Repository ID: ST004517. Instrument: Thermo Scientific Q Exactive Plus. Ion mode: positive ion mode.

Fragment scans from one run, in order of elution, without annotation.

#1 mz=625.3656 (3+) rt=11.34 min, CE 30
133.0858[1.000]
237.0757[0.724]
177.1120[0.590]
193.0494[0.442]
221.1384[0.345]
149.0232[0.175]
199.1252[0.158]
281.1017[0.149]
155.0990[0.130]
243.1514[0.122]
146.0937[0.108]
131.0701[0.097]
251.6644[0.092]
325.1287[0.087]
265.1644[0.084]
238.0793[0.083]
283.1745[0.070]
229.6518[0.070]
168.1069[0.069]
819.5109[0.066]
175.0961[0.063]
207.6388[0.056]

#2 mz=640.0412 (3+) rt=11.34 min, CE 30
237.0758[1.000]
133.0858[0.583]
193.0495[0.500]
177.1121[0.320]
149.0233[0.222]
221.1384[0.178]
281.1021[0.133]
238.0791[0.130]
199.1253[0.094]
229.6517[0.075]
841.5233[0.069]
243.1515[0.069]
265.1642[0.066]
155.0991[0.063]
325.1285[0.062]
146.0936[0.057]
251.6646[0.057]
194.0528[0.050]
842.0267[0.049]
273.6774[0.046]
175.0962[0.043]
283.1747[0.043]

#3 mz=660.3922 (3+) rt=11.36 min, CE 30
237.0760[1.000]
193.0496[0.566]
177.1122[0.209]
149.0235[0.209]
238.0794[0.124]
281.1022[0.120]
221.1387[0.106]
864.0394[0.094]
863.5373[0.086]
660.3936[0.082]
655.0515[0.081]
325.1287[0.058]
654.7181[0.057]
194.0529[0.057]
199.1253[0.053]
251.6647[0.050]
369.1549[0.046]
229.6520[0.044]

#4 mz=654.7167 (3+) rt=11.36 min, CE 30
237.0758[1.000]
193.0495[0.516]
177.1120[0.317]
149.0234[0.200]
221.1385[0.178]
281.1019[0.135]
238.0793[0.123]
199.1253[0.111]
243.1512[0.070]
146.0936[0.069]
325.1288[0.069]
251.6646[0.068]
229.6520[0.059]
369.1544[0.058]
265.1643[0.054]
273.6778[0.053]
155.0990[0.053]
194.0528[0.052]
864.0386[0.048]
175.0963[0.040]

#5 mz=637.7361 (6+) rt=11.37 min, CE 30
265.1647[1.000]
283.1750[0.587]
634.8981[0.545]
309.1911[0.499]
632.0668[0.444]
634.7305[0.408]
353.2184[0.389]
631.8997[0.332]
327.2012[0.321]
273.6778[0.307]
634.5685[0.276]
371.2281[0.252]
591.3641[0.221]
635.3921[0.216]
415.2558[0.215]
635.0698[0.208]
285.5158[0.207]
397.2444[0.207]
305.8662[0.201]
295.6896[0.199]
279.8401[0.198]
459.2798[0.197]

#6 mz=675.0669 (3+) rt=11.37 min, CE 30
237.0758[1.000]
193.0495[0.548]
177.1121[0.221]
149.0234[0.208]
221.1385[0.127]
281.1021[0.125]
238.0793[0.116]
675.0679[0.105]
885.5498[0.097]
886.0508[0.094]
669.7274[0.086]
199.1252[0.065]
325.1281[0.062]
669.3930[0.058]
194.0529[0.056]
369.1546[0.054]
243.1516[0.053]
229.6516[0.047]
251.6646[0.044]

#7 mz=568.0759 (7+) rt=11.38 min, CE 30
283.1748[1.000]
281.1012[0.939]
325.1289[0.682]
353.2164[0.648]
285.5160[0.576]
309.1901[0.550]
371.2275[0.550]
327.2016[0.526]
295.6915[0.497]
397.2440[0.475]
415.2558[0.474]
459.2819[0.462]
273.6764[0.462]
300.1909[0.445]
591.3622[0.373]
503.3060[0.366]
635.3871[0.320]
369.1537[0.304]
872.5457[0.300]
291.1902[0.297]
656.9066[0.290]
1004.6255[0.288]

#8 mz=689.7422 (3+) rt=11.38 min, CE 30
237.0758[1.000]
193.0495[0.561]
149.0234[0.220]
177.1121[0.214]
689.7441[0.125]
281.1021[0.123]
238.0792[0.123]
221.1386[0.105]
907.5645[0.082]
908.0646[0.078]
684.4022[0.074]
199.1253[0.066]
325.1285[0.065]
369.1544[0.052]
194.0529[0.051]
684.0685[0.049]
251.6647[0.042]

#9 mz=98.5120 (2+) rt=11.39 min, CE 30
81.0701[1.000]
72.9376[0.269]
79.0546[0.255]
57.9354[0.217]
87.0042[0.191]
55.0549[0.163]
70.0656[0.162]
113.9638[0.154]
131.9746[0.134]
80.0576[0.085]
57.0624[0.081]
57.0340[0.074]
104.5893[0.072]
77.1342[0.070]

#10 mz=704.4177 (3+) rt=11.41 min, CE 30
237.0760[1.000]
193.0497[0.496]
177.1122[0.267]
704.4195[0.251]
149.0235[0.189]
281.1023[0.184]
221.1387[0.128]
698.7435[0.119]
238.0794[0.116]
929.5766[0.113]
325.1285[0.091]
930.0783[0.091]
199.1254[0.082]
699.0767[0.079]
369.1550[0.063]
243.1514[0.054]
155.0992[0.052]
229.6517[0.051]
699.4131[0.051]
251.6647[0.049]
693.0744[0.048]
146.0938[0.044]

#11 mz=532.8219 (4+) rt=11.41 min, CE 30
237.0760[1.000]
193.0497[0.757]
177.1123[0.377]
149.0234[0.306]
221.1389[0.175]
281.1021[0.171]
199.1255[0.125]
325.1291[0.120]
238.0796[0.118]
704.4196[0.115]
369.1547[0.092]
704.7532[0.088]
155.0990[0.081]
194.0528[0.071]
176.0757[0.068]
229.6517[0.065]
243.1519[0.065]
705.0880[0.061]
929.5791[0.061]
273.6772[0.058]
930.0814[0.057]
265.1646[0.052]

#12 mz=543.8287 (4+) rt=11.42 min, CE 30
237.0760[1.000]
193.0497[0.726]
177.1122[0.341]
221.1387[0.163]
238.0795[0.139]
199.1254[0.110]
719.4271[0.104]
719.0950[0.091]
281.1022[0.083]
194.0530[0.080]
155.0991[0.074]
243.1517[0.074]
325.1283[0.073]
265.1649[0.057]
251.6653[0.053]
719.7643[0.052]
229.6513[0.049]
369.1543[0.049]
283.1750[0.048]

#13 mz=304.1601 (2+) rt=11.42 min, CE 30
148.0757[1.000]
273.1598[0.340]
166.0863[0.275]
291.1703[0.072]
149.0792[0.072]
124.0757[0.063]
274.1635[0.046]

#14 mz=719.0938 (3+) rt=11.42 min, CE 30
237.0759[1.000]
193.0495[0.525]
719.0931[0.221]
149.0234[0.219]
281.1020[0.216]
177.1122[0.210]
238.0793[0.129]
325.1284[0.122]
221.1384[0.117]
952.0905[0.114]
713.7512[0.099]
951.5891[0.094]
713.4180[0.086]
369.1551[0.063]
229.6517[0.057]
194.0529[0.054]
199.1251[0.054]
251.6648[0.047]
243.1513[0.046]
952.5914[0.042]

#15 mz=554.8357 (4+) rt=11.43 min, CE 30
237.0760[1.000]
193.0497[0.745]
177.1122[0.325]
221.1387[0.169]
281.1020[0.131]
238.0793[0.131]
734.1026[0.106]
199.1254[0.099]
325.1286[0.090]
733.7684[0.082]
194.0531[0.079]
369.1536[0.072]
155.0992[0.065]
243.1513[0.060]
251.6647[0.057]
229.6521[0.054]
734.4387[0.054]
265.1646[0.044]
728.4295[0.043]
176.0756[0.041]
283.1743[0.040]

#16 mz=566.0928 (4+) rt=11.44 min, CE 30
237.0759[1.000]
193.0496[0.704]
177.1122[0.326]
221.1385[0.159]
199.1254[0.125]
238.0792[0.123]
281.1022[0.110]
748.7794[0.085]
194.0528[0.077]
243.1518[0.058]
749.1128[0.057]
251.6648[0.055]
325.1282[0.055]
229.6520[0.052]
748.4457[0.048]
265.1648[0.047]
664.4142[0.046]
369.1554[0.043]
273.6778[0.041]

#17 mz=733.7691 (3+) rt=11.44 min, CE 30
237.0759[1.000]
193.0495[0.527]
733.7691[0.346]
281.1021[0.281]
177.1121[0.260]
325.1283[0.164]
238.0791[0.114]
221.1385[0.108]
728.0925[0.101]
973.6036[0.097]
728.4278[0.092]
369.1547[0.075]
974.1055[0.070]
251.6644[0.057]
199.1253[0.055]
194.0529[0.050]
728.7612[0.047]
155.0989[0.043]
273.6783[0.040]

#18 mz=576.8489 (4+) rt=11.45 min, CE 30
237.0759[1.000]
193.0496[0.729]
177.1122[0.333]
221.1385[0.179]
281.1021[0.148]
238.0794[0.123]
325.1286[0.102]
199.1252[0.094]
194.0530[0.077]
572.8421[0.077]
243.1514[0.064]
369.1543[0.064]
763.4548[0.063]
763.1207[0.061]
763.7894[0.058]
229.6517[0.055]
176.0754[0.050]
251.6647[0.049]
573.0951[0.048]

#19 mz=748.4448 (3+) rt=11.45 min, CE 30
237.0758[1.000]
193.0496[0.549]
748.4455[0.331]
281.1021[0.253]
177.1120[0.229]
743.1030[0.150]
325.1284[0.143]
238.0791[0.131]
742.7707[0.094]
221.1385[0.092]
996.1176[0.090]
369.1543[0.084]
995.6176[0.082]
743.4357[0.067]
194.0529[0.062]
199.1253[0.061]
737.1005[0.053]
251.6647[0.049]
229.6517[0.044]

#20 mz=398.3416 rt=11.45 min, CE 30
398.3415[1.000]
98.0964[0.022]

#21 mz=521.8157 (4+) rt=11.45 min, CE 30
177.1121[1.000]
193.0494[0.842]
281.1023[0.836]
325.1284[0.677]
237.0760[0.547]
221.1386[0.520]
369.1547[0.506]
176.0756[0.385]
149.0234[0.331]
199.1254[0.278]
198.0887[0.237]
413.1811[0.228]
155.0988[0.195]
243.1517[0.193]
273.1337[0.168]
229.6519[0.165]
513.5526[0.162]
317.1597[0.157]
154.0624[0.151]
282.1047[0.150]
339.1721[0.145]
295.1475[0.142]

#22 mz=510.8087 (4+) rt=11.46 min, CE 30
456.3111[1.000]
474.3218[0.584]
193.0498[0.567]
337.2531[0.560]
177.1121[0.540]
281.1024[0.489]
325.1289[0.352]
457.3152[0.345]
221.1385[0.285]
237.0763[0.267]
475.3251[0.228]
492.3329[0.225]
149.0235[0.221]
199.1255[0.191]
369.1543[0.189]
319.2429[0.185]
176.0755[0.176]
435.7381[0.154]
198.0888[0.146]
413.1808[0.136]
209.1329[0.135]
309.0977[0.128]

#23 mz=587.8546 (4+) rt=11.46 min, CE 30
237.0760[1.000]
193.0496[0.692]
177.1122[0.340]
221.1386[0.188]
238.0795[0.138]
281.1022[0.138]
199.1254[0.119]
583.8502[0.098]
778.1293[0.078]
194.0530[0.068]
243.1519[0.068]
325.1284[0.066]
251.6647[0.062]
229.6521[0.060]
778.4633[0.055]
584.0995[0.053]
777.7975[0.050]
369.1547[0.049]
273.6786[0.047]
265.1648[0.044]
175.0964[0.042]
168.1069[0.041]

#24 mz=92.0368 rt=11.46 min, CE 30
52.0189[1.000]
89.0019[0.741]
59.9306[0.234]

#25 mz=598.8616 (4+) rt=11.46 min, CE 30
237.0760[1.000]
193.0497[0.729]
177.1122[0.357]
221.1387[0.187]
281.1024[0.161]
238.0793[0.122]
199.1253[0.103]
325.1282[0.082]
194.0530[0.071]
594.8564[0.070]
243.1514[0.068]
792.8052[0.065]
369.1550[0.065]
229.6519[0.056]
251.6649[0.051]
595.1085[0.048]
594.6052[0.047]
714.1173[0.047]
207.6388[0.041]
265.1650[0.041]

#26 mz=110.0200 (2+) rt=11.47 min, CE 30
213.3925[1.000]
171.1873[0.949]
50.8349[0.915]
81.6319[0.901]
76.7203[0.889]
128.6861[0.871]
92.6059[0.839]

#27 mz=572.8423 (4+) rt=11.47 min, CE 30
237.0758[1.000]
193.0497[0.948]
177.1121[0.873]
221.1385[0.433]
281.1020[0.382]
199.1253[0.252]
325.1290[0.245]
369.1550[0.177]
238.0794[0.158]
243.1514[0.156]
229.6529[0.139]
283.1741[0.131]
251.6658[0.131]
168.1069[0.116]
175.0964[0.114]
265.1649[0.112]
198.0893[0.098]
194.0528[0.087]
176.0756[0.087]
295.6912[0.074]
178.1157[0.072]
190.1198[0.072]

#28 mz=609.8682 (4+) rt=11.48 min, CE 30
237.0758[1.000]
193.0495[0.705]
177.1121[0.367]
221.1386[0.182]
281.1020[0.153]
238.0793[0.114]
605.8626[0.108]
199.1252[0.105]
194.0528[0.082]
325.1282[0.079]
369.1545[0.068]
606.1130[0.062]
728.7885[0.062]
243.1520[0.061]
605.6118[0.060]
807.4816[0.056]
251.6646[0.053]
229.6518[0.052]
265.1646[0.051]
728.4536[0.051]
273.6779[0.050]
176.0756[0.045]

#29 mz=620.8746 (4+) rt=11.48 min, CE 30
237.0759[1.000]
193.0495[0.749]
177.1121[0.342]
281.1021[0.186]
221.1385[0.159]
616.8690[0.151]
238.0794[0.121]
199.1252[0.107]
325.1283[0.099]
617.1207[0.094]
616.6187[0.092]
194.0527[0.074]
369.1546[0.071]
743.4672[0.067]
243.1513[0.063]
822.1559[0.058]
176.0756[0.057]
620.8757[0.056]
229.6517[0.046]
251.6643[0.046]
175.0966[0.043]
265.1646[0.043]

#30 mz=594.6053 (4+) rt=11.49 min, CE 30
237.0759[1.000]
193.0496[0.771]
177.1121[0.685]
221.1385[0.323]
199.1254[0.254]
281.1021[0.232]
238.0790[0.167]
325.1288[0.147]
243.1517[0.130]
265.1649[0.100]
176.0760[0.097]
168.1068[0.093]
369.1540[0.090]
194.0534[0.090]
229.6519[0.083]
283.1747[0.067]
198.0885[0.060]
251.6641[0.059]
221.6405[0.057]
178.1156[0.056]
175.0967[0.056]
190.1202[0.055]
